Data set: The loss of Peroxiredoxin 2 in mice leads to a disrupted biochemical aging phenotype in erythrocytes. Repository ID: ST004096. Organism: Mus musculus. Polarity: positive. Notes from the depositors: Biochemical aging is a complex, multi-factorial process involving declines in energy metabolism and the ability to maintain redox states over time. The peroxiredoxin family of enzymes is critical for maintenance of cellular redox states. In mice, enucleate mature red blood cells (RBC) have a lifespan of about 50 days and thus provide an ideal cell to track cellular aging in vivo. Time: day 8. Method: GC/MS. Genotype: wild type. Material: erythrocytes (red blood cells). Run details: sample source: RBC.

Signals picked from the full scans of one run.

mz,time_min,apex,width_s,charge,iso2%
280.6,4.43,6.8e4,1,-,-
92.2,4.43,6.1e4,1,-,-
187.7,4.44,6.9e4,3,-,-
51.0,4.45,6.4e4,4,-,-
271.8,4.47,1.5e5,2,-,-
170.0,4.47,9.9e4,1,-,-
206.2,4.47,7.9e4,5,-,-
152.0,4.47,6.3e4,1,-,-
69.0,4.47,2.3e5,5,-,-
131.1,4.47,2.1e5,2,-,-
149.1,4.47,2.1e5,1,-,-
177.1,4.47,2.0e5,2,-,-
107.1,4.47,1.8e5,1,1,7
189.2,4.47,1.8e5,2,-,-
318.2,4.47,1.7e5,2,-,-
70.1,4.47,1.7e5,1,-,-
273.2,4.47,1.6e5,1,-,-
57.1,4.47,1.3e5,1,-,-
180.1,4.47,1.1e5,1,-,-
63.1,4.47,1.1e5,1,-,-
224.3,4.47,8.9e4,2,-,-
187.1,4.47,8.2e4,2,-,-
119.0,4.47,7.1e4,1,-,-
319.2,4.47,7.1e4,2,1,-
150.1,4.47,6.6e4,1,-,-
130.3,4.47,6.3e4,2,-,-
58.1,4.48,2.3e5,1,-,-
76.1,4.48,2.2e5,2,-,-
101.1,4.48,1.7e5,1,-,-
86.1,4.48,1.4e5,1,-,-
55.1,4.48,1.4e5,1,-,-
176.1,4.48,1.3e5,1,-,-
317.8,4.48,1.3e5,2,-,-
286.2,4.48,1.2e5,1,-,-
151.1,4.48,1.2e5,2,-,-
132.8,4.48,1.2e5,5,-,-
84.0,4.48,1.1e5,3,-,-
144.2,4.48,1.1e5,1,-,-
71.0,4.48,1.0e5,2,-,-
68.2,4.48,7.6e4,2,-,-
